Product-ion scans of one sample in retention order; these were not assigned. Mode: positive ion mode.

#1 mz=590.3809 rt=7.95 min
Dominant: m/z 554.3724; 590.3848
Major: m/z 554.8704
Minor: m/z 134.0920; 180.0768; 195.1369; 198.9796; 218.0412; 233.1780; 260.9136; 313.2044; 331.8859; 351.1781; 351.2202; 379.2342; 405.2195; 406.8820; 411.3640; 453.2309; 478.3812; 545.8672; 554.6873; 555.3762; 555.8768; 568.6025; 587.4185; 588.4195; 588.6768

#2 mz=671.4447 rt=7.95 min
Dominant: m/z 671.4420
Minor: m/z 668.4154
Trace: m/z 90.9769; 108.0930; 117.0899; 153.0199; 214.1312; 232.2167; 240.0398; 255.1245; 264.1090; 307.2276; 315.1389; 317.0970; 335.1242; 371.2474; 372.1711; 380.6524; 426.8422; 487.9641; 498.3251; 565.3552; 566.3672; 578.3762; 634.4105; 634.8892; 657.4518; 665.4122

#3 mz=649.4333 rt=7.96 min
Dominant: m/z 649.4296
Minor: m/z 87.0479; 115.0718; 134.0943; 151.1078; 151.8859; 168.0634; 214.0934; 242.1543; 245.0741; 245.1581; 277.0709; 281.9969; 310.9988; 313.2009; 330.8871; 360.8513; 380.8463; 383.2438; 479.2643; 521.3328; 552.3887; 608.5107; 616.8710; 642.0472; 646.4139; 646.4742; 647.4419

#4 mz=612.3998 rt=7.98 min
Dominant: m/z 612.3935
Minor: m/z 108.0894; 117.0921; 205.1682; 310.1894; 333.2318; 360.9055; 480.2656; 574.8806; 583.3947; 583.8931
Trace: m/z 98.9864; 101.0600; 239.1935; 251.2432; 277.1138; 301.1582; 347.2968; 349.1284; 355.2209; 389.2251; 421.2541; 469.8665; 477.2555; 491.3158; 543.3386; 585.9064; 593.3451

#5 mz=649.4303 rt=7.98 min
Dominant: m/z 649.4299
Minor: m/z 81.9807; 87.0442; 117.0898; 131.0727; 177.1039; 223.0570; 237.0920; 312.8842; 315.2340; 320.1951; 321.0456; 335.2243; 347.1477; 374.2333; 390.3633; 440.2571; 460.3062; 477.3250; 484.4833; 517.3040; 565.9980; 590.3417; 591.7095; 623.3607; 628.7078; 641.0600; 647.4304

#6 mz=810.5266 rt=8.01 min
Dominant: m/z 810.5295
Minor: m/z 108.0867; 137.0989; 175.1299; 177.1171; 191.1034; 215.1475; 255.0545; 278.9103; 305.2131; 319.2492; 337.0957; 349.2102; 350.2520; 355.2295; 397.0254; 411.1273; 469.1040; 479.1595; 480.2698; 500.7374; 505.3333; 562.3714; 720.4751; 753.9207; 806.9785; 807.0632; 809.0174

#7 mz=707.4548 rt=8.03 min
Dominant: m/z 707.4547
Minor: m/z 87.0461; 89.0607; 103.0361; 105.0925; 108.0862; 117.0856; 161.1140; 233.1903; 238.2722; 244.1694; 330.0741; 347.1675; 369.1783; 374.1530; 378.2749; 394.3290; 411.1762; 605.3864; 641.3980; 670.5352; 670.9677; 671.4583; 671.9497; 672.4386; 678.9509; 700.5405; 704.4313

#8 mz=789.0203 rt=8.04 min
Dominant: m/z 789.0208
Minor: m/z 245.1127; 292.1858; 305.2413; 401.1920; 403.0378; 509.2961; 637.8484; 699.4915; 781.0667; 785.9834; 786.9971; 787.3184
Trace: m/z 117.0856; 118.0924; 120.0838; 159.1017; 168.0841; 289.8796; 325.2629; 389.2447; 453.5331; 523.1777; 527.7393; 563.3815; 743.9658; 786.4863; 787.4899

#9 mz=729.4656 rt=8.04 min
Dominant: m/z 729.4705
Minor: m/z 99.0851; 101.0781; 108.0848; 133.0851; 141.0327; 157.1234; 186.1205; 303.1125; 400.2648; 425.1888; 523.1459; 700.4688; 700.9552; 702.5836
Trace: m/z 116.0768; 117.0889; 170.8974; 187.1233; 265.2476; 275.0760; 321.2013; 322.8509; 325.2042; 410.8538; 429.2815; 610.4546; 720.2615

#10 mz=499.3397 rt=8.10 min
Dominant: m/z 499.3379
Minor: m/z 53.9083; 107.9691; 147.1171; 151.1519; 157.0846; 174.0932; 210.1011; 217.0776; 231.0641; 255.1533; 259.8586; 287.1142; 290.1437; 307.0048; 319.2142; 327.2291; 337.1984; 339.2019; 366.8711; 368.2012; 385.1534; 441.2426; 461.7623; 463.0875; 472.5383; 497.2413; 497.2760

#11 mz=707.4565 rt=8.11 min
Dominant: m/z 707.4562
Trace: m/z 99.0933; 108.0870; 115.0766; 117.0881; 147.0641; 175.1375; 186.1331; 197.1361; 298.2383; 347.1661; 381.1570; 405.2133; 447.2921; 463.2570; 463.5625; 472.2315; 484.2432; 522.2916; 560.4905; 604.4183; 625.5174; 669.3903; 678.4495; 678.9547; 679.4524; 704.4475; 705.4658

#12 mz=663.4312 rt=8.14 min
Dominant: m/z 663.4293
Trace: m/z 100.0256; 108.0887; 124.0238; 133.0880; 159.1365; 164.1053; 177.1174; 233.1725; 299.1694; 317.1542; 325.2093; 351.2536; 371.2441; 375.2015; 384.3033; 389.2590; 433.2420; 434.2423; 522.2414; 603.9101; 627.4202; 634.4214; 634.9285; 635.4297; 656.4229; 661.4579

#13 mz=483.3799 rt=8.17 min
Dominant: m/z 483.3813
Major: m/z 481.3623
Minor: m/z 89.0625; 107.0559; 123.0361; 138.0503; 145.1082; 175.0965; 184.0817; 226.0331; 277.1206; 277.2593; 299.1486; 321.2061; 326.0555; 338.2065; 344.6937; 362.8533; 370.8722; 379.0871; 399.3145; 423.3377; 425.2009; 425.2501; 444.9499; 453.3656; 480.3535; 481.3225

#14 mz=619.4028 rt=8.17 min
Dominant: m/z 540.0066; 619.4055
Major: m/z 393.9690; 477.9852; 583.3920; 583.8930
Minor: m/z 87.0590; 125.9908; 191.9592; 207.9511; 269.9314; 289.9409; 291.9344; 331.9502; 333.9460; 337.2300; 351.9626; 395.9669; 415.9718; 455.9926; 457.9756; 475.9953; 478.9781; 495.9977; 541.0026; 558.0172; 584.3981; 584.8958

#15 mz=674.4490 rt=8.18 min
Dominant: m/z 89.0607; 651.3944; 671.4332
Major: m/z 89.0400; 108.0861; 153.1331; 175.1333; 205.1113; 267.2131; 279.9008; 285.1300; 304.9148; 325.2013; 331.2488; 342.2179; 351.2426; 373.2390; 373.2842; 411.1921; 419.2308; 419.8356; 421.2339; 535.3106; 536.3187; 580.1752; 670.8797; 672.4238; 672.9232

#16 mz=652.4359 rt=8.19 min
Dominant: m/z 99.0816; 491.2817; 549.3260
Major: m/z 103.0381; 109.1030; 117.0891; 157.1028; 173.1316; 175.1595; 289.8184; 300.1441; 317.1592; 326.2184; 431.2215; 433.2362; 434.2470; 492.2855; 505.3368; 548.6573; 583.3981; 596.0668; 596.3785; 605.3490; 607.3642; 619.4161; 648.4450; 650.3992; 650.9279

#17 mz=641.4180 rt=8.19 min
Dominant: m/z 641.4128
Minor: m/z 612.4122
Trace: m/z 87.0442; 97.0654; 108.0847; 117.0877; 130.1004; 175.1298; 233.1719; 322.8791; 349.2408; 361.1759; 371.2135; 389.2550; 433.2484; 477.3042; 484.2558; 572.7195; 581.3726; 581.7178; 590.3877; 603.9192; 605.4020; 606.8932; 612.9206; 613.4127; 613.9016; 639.3989

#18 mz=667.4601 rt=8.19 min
Dominant: m/z 663.9289
Major: m/z 664.4354; 664.9295
Minor: m/z 87.0442; 173.1002; 175.1340; 189.1135; 191.1254; 255.1276; 255.1667; 325.2052; 328.0188; 368.1851; 405.2440; 406.2605; 422.2666; 521.3188; 542.8289; 579.3564; 579.4091; 606.0609; 611.0582; 615.9132; 634.4037; 637.4172; 645.7344; 665.4269; 665.8940

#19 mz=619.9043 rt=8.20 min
Dominant: m/z 540.0054; 619.9033
Major: m/z 117.0874; 337.2325; 455.9854; 477.9853; 558.0162; 583.3902
Minor: m/z 108.0867; 149.9565; 202.9843; 269.9336; 290.9228; 291.9354; 307.2263; 329.9556; 336.9498; 338.2350; 373.9660; 393.9677; 413.9769; 415.9770; 457.9892; 475.9938; 540.0807; 559.0655; 583.8871; 584.3898

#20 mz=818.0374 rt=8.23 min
Dominant: m/z 818.0407
Minor: m/z 133.0901
Trace: m/z 89.0588; 115.0756; 126.1092; 156.9474; 157.1218; 177.1066; 186.1248; 188.1069; 217.1204; 233.0809; 248.0927; 263.1922; 383.1115; 435.3199; 449.2430; 554.8587; 564.2449; 622.4232; 626.3724; 641.3572; 684.5265; 729.4936; 731.0085; 815.0274; 815.8582; 816.0333

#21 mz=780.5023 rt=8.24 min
Dominant: m/z 780.5028
Minor: m/z 332.2119
Trace: m/z 99.0814; 101.0620; 103.0401; 108.0852; 117.0911; 125.9328; 147.0640; 155.1075; 157.1044; 164.9799; 181.0652; 216.0263; 308.8920; 325.2120; 343.2632; 352.1896; 354.0762; 368.8902; 395.2334; 429.2195; 435.2140; 474.7619; 491.2677; 697.4269; 751.6469; 775.3487

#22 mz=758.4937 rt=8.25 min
Dominant: m/z 758.4894
Minor: m/z 389.2575
Trace: m/z 68.9643; 87.0461; 90.9746; 103.0300; 115.0799; 117.0877; 134.0989; 137.1129; 144.0731; 157.0895; 175.1349; 235.1206; 333.2890; 403.2275; 437.2032; 575.5303; 667.9789; 687.7448; 723.4830; 729.4921; 729.9779; 736.9925; 740.6236; 752.6664; 755.4483; 756.4481

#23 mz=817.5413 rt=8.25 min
Dominant: m/z 817.5379
Minor: m/z 337.2055; 447.2971; 485.3626
Trace: m/z 175.1281; 179.1204; 215.1654; 221.9392; 244.1631; 313.2150; 330.2220; 355.2132; 371.1671; 380.2414; 389.2479; 418.3502; 479.3645; 536.1801; 566.1260; 634.4336; 665.9099; 751.4888; 751.5270; 756.4945; 814.0018; 814.0585; 814.4939; 815.5432

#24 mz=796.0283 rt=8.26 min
Dominant: m/z 796.0283
Minor: m/z 389.2383; 793.0030
Trace: m/z 108.0868; 115.0787; 137.1083; 155.0975; 157.1219; 175.1323; 186.0804; 245.1145; 253.1502; 335.1623; 407.2336; 479.2948; 485.3591; 505.3451; 522.8410; 583.3975; 646.4019; 691.4304; 697.4269; 728.0234; 753.4957; 787.2790; 794.1772; 794.3733; 794.5081

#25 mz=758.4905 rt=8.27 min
Dominant: m/z 758.4882
Trace: m/z 103.0381; 104.0455; 117.0926; 147.1122; 157.1066; 235.1097; 273.1833; 289.1218; 313.2019; 371.2551; 373.2266; 389.2476; 447.2902; 448.2099; 448.2941; 490.1887; 505.3229; 537.3223; 571.0084; 603.4192; 624.3690; 720.5225; 729.9866; 739.5581; 750.5190; 755.4492; 756.8827

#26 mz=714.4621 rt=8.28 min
Dominant: m/z 714.4634
Trace: m/z 99.0814; 99.1130; 108.0836; 115.0772; 141.9217; 157.1212; 175.1316; 207.0777; 226.9568; 233.1761; 280.1070; 361.1975; 419.2257; 433.2472; 488.8472; 502.3183; 574.5435; 641.7652; 659.2797; 681.4250; 685.4600; 685.9622; 686.4645; 688.7774; 692.4396; 711.4291; 712.1681

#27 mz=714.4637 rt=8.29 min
Dominant: m/z 714.4624
Minor: m/z 685.4600
Trace: m/z 99.0824; 108.0838; 117.0910; 119.0707; 137.1060; 157.1224; 175.1296; 273.1912; 289.1656; 303.1581; 332.8607; 419.2250; 448.2855; 455.7751; 507.1281; 507.3565; 535.3155; 545.3621; 574.4479; 617.6956; 678.4518; 685.9680; 686.4567; 686.9735; 711.4708; 711.7678

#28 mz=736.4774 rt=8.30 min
Dominant: m/z 736.4757
Trace: m/z 87.0442; 99.0813; 115.0424; 116.0831; 117.0918; 118.1019; 137.1105; 157.1193; 175.1310; 186.1264; 271.1279; 291.2823; 347.1637; 389.2385; 390.2471; 405.2090; 447.2944; 463.2556; 609.3918; 695.4062; 696.4103; 707.4637; 707.9814; 708.4739; 720.4636; 728.8224; 733.1614

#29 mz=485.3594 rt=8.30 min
Dominant: m/z 485.3576
Minor: m/z 107.0476; 117.0705; 121.0595; 126.0621; 134.9751; 156.9798; 163.0018; 178.0577; 208.1116; 230.1130; 233.0414; 240.9276; 242.0490; 255.2388; 265.0887; 284.1631; 297.2158; 338.8684; 352.2457; 362.1794; 364.8402; 373.2341; 400.8334; 445.0294; 448.7234; 453.2660; 468.4370

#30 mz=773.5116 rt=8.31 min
Dominant: m/z 773.5139
Minor: m/z 117.0898
Trace: m/z 116.9457; 144.0736; 145.0195; 157.0944; 158.9662; 165.1024; 173.0970; 175.1300; 233.0626; 273.1963; 306.1587; 316.9377; 331.2110; 425.2513; 447.2801; 542.1669; 636.3976; 655.4474; 679.0812; 684.0480; 712.4500; 726.4469; 736.4731; 756.7347; 769.9733; 770.9649

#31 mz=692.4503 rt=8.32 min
Dominant: m/z 692.4498
Trace: m/z 87.0461; 103.0416; 115.0711; 117.0944; 133.0535; 175.1325; 216.9242; 216.9476; 234.1809; 357.1840; 375.2010; 433.2474; 434.2358; 520.8064; 607.3658; 635.4052; 641.4419; 655.7859; 656.4357; 656.9395; 663.4511; 663.8388; 663.9501; 664.4506; 665.4028; 666.4282; 689.4553

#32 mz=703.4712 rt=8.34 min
Dominant: m/z 115.0765; 117.0892; 147.0647; 255.1635; 419.2221; 477.2677; 535.3055; 593.3571; 659.2933
Major: m/z 103.0376; 175.1342; 205.1076; 226.9502; 263.1494; 331.2073; 361.1849; 377.2430; 475.2439; 476.2519; 478.2733; 487.3300; 594.3688; 661.2820; 700.4390; 700.9382; 700.9519; 701.4219; 701.9588

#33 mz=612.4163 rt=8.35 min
Dominant: m/z 612.4162
Trace: m/z 89.0630; 108.0852; 135.0067; 166.0370; 175.1331; 236.1423; 331.2115; 363.1960; 371.2520; 389.2559; 400.8257; 447.3002; 478.1010; 480.2899; 495.0358; 505.3343; 512.6703; 518.2986; 526.8467; 564.3683; 586.3860; 588.3015; 610.4167

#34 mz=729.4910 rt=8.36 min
Dominant: m/z 729.4890
Trace: m/z 81.0693; 108.0831; 131.0848; 142.9395; 166.0882; 177.1128; 216.1471; 253.1134; 331.2153; 352.2025; 403.2332; 407.1888; 431.2173; 447.2953; 507.3150; 580.3275; 624.4027; 637.3826; 659.4343; 668.7703; 669.0820; 692.4575; 692.9462; 695.4647; 704.4564; 725.7971; 726.9491

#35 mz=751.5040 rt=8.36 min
Dominant: m/z 751.5047
Minor: m/z 115.0750; 117.0560; 117.0904; 301.2153; 313.1978; 319.1658; 352.2174; 427.2592; 437.1915; 461.2818; 493.3167; 583.3690; 686.5079; 693.4373; 714.9843; 720.4509; 733.1907; 748.4834; 748.5362; 749.4993
Trace: m/z 166.9116; 231.0953; 283.1765; 393.1631; 422.1831; 435.5337; 674.8176

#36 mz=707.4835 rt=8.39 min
Dominant: m/z 707.4812
Minor: m/z 705.4830
Trace: m/z 107.0840; 115.0780; 117.0879; 157.1214; 233.1756; 252.1864; 267.0573; 291.2204; 317.2108; 370.4406; 377.1679; 403.2383; 417.2055; 447.2925; 579.3678; 612.9548; 631.3458; 650.0977; 654.4358; 661.8922; 670.4417; 703.9559; 704.4858; 704.9514; 705.3349; 705.3974

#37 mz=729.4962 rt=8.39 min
Dominant: m/z 729.4966
Minor: m/z 175.1370; 306.2839; 447.2879; 623.3911; 659.2891; 692.4574
Trace: m/z 117.0900; 173.1418; 233.1932; 235.1615; 244.1009; 291.7138; 335.1467; 448.2939; 449.2811; 453.2423; 461.7977; 463.3199; 506.8394; 563.3789; 606.4116; 614.7477; 660.2941; 669.4267; 702.4393; 725.9567; 727.4305

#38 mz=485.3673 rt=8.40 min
Dominant: m/z 485.3673
Minor: m/z 483.3886
Trace: m/z 109.1035; 126.0440; 147.0831; 159.0388; 161.1366; 178.0870; 217.0681; 226.7963; 257.1552; 268.0498; 269.0434; 272.1140; 284.2790; 302.1486; 319.1940; 327.0880; 348.2106; 391.1555; 392.1233; 419.2719; 436.4930; 441.1363; 457.9706; 459.7634; 469.3053; 483.3129

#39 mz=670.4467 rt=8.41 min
Dominant: m/z 670.4475
Minor: m/z 641.4454; 641.9488
Trace: m/z 115.0756; 117.0940; 157.0993; 166.0937; 175.1379; 278.0887; 312.2776; 331.1784; 334.9438; 342.7125; 346.1843; 389.2575; 419.2533; 447.2283; 447.2669; 477.3198; 487.2945; 593.3969; 610.0944; 628.6530; 633.9075; 642.4523; 667.4194; 668.3972; 668.8503

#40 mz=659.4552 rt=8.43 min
Dominant: m/z 117.0581; 157.1261; 389.2226; 447.2611; 505.3053; 563.3483; 621.3862
Major: m/z 99.0828; 103.0800; 115.0770; 117.0928; 118.0619; 175.0939; 175.1356; 233.1821; 255.1629; 313.1642; 313.2013; 331.1818; 331.2248; 390.2554; 447.3059; 448.2658; 564.3495; 622.4045; 656.4526; 657.4589; 657.4755

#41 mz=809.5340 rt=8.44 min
Dominant: m/z 809.5345
Minor: m/z 175.1337
Trace: m/z 99.0828; 117.0908; 137.1080; 157.1016; 158.0775; 197.1165; 204.1532; 248.2373; 319.1382; 345.1271; 353.2776; 389.2559; 435.2659; 447.2972; 505.3506; 519.4812; 541.3329; 587.2442; 644.5073; 667.3931; 780.5344; 781.5578; 805.8112; 806.5219; 807.1528; 807.5800

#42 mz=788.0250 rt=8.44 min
Dominant: m/z 788.0247
Minor: m/z 117.0932
Trace: m/z 87.0455; 99.0823; 102.0833; 103.0396; 108.0862; 119.0942; 157.1296; 175.1331; 186.1219; 233.1748; 235.1467; 275.1162; 391.1952; 429.2917; 468.9520; 623.3604; 681.4191; 750.5084; 751.5108; 758.5198; 759.0257; 760.0366; 769.4979; 784.1828; 785.4513; 786.4612

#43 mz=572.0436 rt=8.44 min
Dominant: m/z 572.0480
Minor: m/z 83.0872; 101.0995; 119.0682; 126.1422; 162.9985; 184.9810; 193.1648; 217.1266; 217.1823; 267.2074; 292.1865; 300.8954; 301.2188; 331.2174; 353.2168; 357.2269; 382.3044; 389.2483; 430.2954; 447.2979; 451.2751; 516.6125; 563.3801; 569.5244; 569.5618; 570.0237; 570.3771

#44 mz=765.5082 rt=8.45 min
Dominant: m/z 765.5070
Trace: m/z 87.0517; 99.0816; 103.0395; 108.0870; 115.0792; 117.0916; 147.0659; 175.1340; 186.1304; 194.1327; 204.0903; 253.1914; 347.1773; 355.2151; 367.2704; 389.2575; 405.2119; 412.2543; 414.2508; 463.2519; 555.3766; 593.4161; 603.7125; 661.4613; 736.4969; 744.1324; 757.4287

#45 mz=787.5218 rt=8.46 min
Dominant: m/z 787.5205
Minor: m/z 117.0951
Trace: m/z 103.0758; 104.9715; 135.0092; 143.0722; 147.0635; 157.1025; 157.1264; 167.1314; 175.1336; 233.0627; 233.1813; 331.2179; 344.2075; 371.1642; 392.1995; 537.5182; 584.8369; 619.4173; 621.4130; 641.3406; 681.4092; 739.4460; 758.5270; 759.0167; 760.5012; 769.4891

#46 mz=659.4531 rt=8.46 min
Dominant: m/z 447.2593; 505.3039; 635.7580
Major: m/z 103.0798; 117.0557; 117.0930; 133.0864; 179.1195; 273.1724; 301.2191; 309.1895; 313.1698; 313.1978; 332.2248; 367.2603; 387.2093; 389.2206; 390.2665; 416.2763; 447.3485; 468.2928; 546.3515; 549.3645; 549.8808; 564.3583; 579.3643; 621.4137; 656.4288

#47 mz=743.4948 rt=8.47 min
Dominant: m/z 743.4944
Trace: m/z 87.0483; 99.0807; 103.0405; 108.0869; 112.0865; 115.0786; 117.0911; 137.1077; 144.0774; 175.1337; 176.1447; 189.1079; 205.1013; 233.1787; 331.2162; 361.1810; 455.3526; 477.2859; 505.3318; 663.4225; 685.4167; 707.4735; 714.4860; 714.9943; 715.4969; 717.2911; 741.4741

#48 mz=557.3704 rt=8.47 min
Dominant: m/z 301.2156; 557.3652
Minor: m/z 80.0582; 120.9911; 133.0919; 218.9256; 240.9223; 282.0607; 302.2177; 320.1779; 321.1319; 327.2311; 331.2086; 338.1817; 376.2023; 389.2336; 421.2149; 446.2903; 447.2975; 467.2266; 505.3509; 514.3052; 515.3788; 555.6951

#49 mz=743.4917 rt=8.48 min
Dominant: m/z 743.4915
Trace: m/z 87.0469; 99.0834; 117.0920; 130.0519; 133.0868; 157.1223; 175.1316; 270.1615; 285.1260; 303.1444; 361.1866; 363.1560; 389.2612; 390.2549; 447.2994; 468.3127; 477.2751; 549.3243; 558.7436; 594.3903; 612.9233; 651.4029; 661.4642; 684.2004; 714.4804; 714.9959; 715.5020

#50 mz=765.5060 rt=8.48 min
Dominant: m/z 765.5050
Trace: m/z 87.0469; 99.0823; 103.0390; 117.0917; 177.1151; 191.0859; 233.1765; 313.1995; 347.1680; 377.2192; 389.2551; 390.2633; 405.2139; 406.2236; 406.3339; 503.3211; 505.3443; 580.3465; 632.4419; 637.3758; 661.7111; 736.4978; 737.0021; 737.5028; 758.6429; 763.4247; 763.5341

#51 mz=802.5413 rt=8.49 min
Dominant: m/z 802.5409
Trace: m/z 62.0692; 99.0795; 117.0912; 144.9348; 157.1009; 173.1020; 175.1343; 186.1240; 210.1203; 215.1614; 233.1785; 268.9637; 297.1468; 348.2234; 371.1170; 371.2458; 435.2205; 447.3114; 448.2900; 483.3424; 537.3107; 595.3820; 711.4598; 742.4821; 764.4893; 773.1545; 799.5070

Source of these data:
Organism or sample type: Mus musculus
MS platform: maXis
Treatment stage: Treatment
Method: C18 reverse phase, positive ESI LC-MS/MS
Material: feces
Treatment: 2FL in drinking water
Time: day of treatment: d5
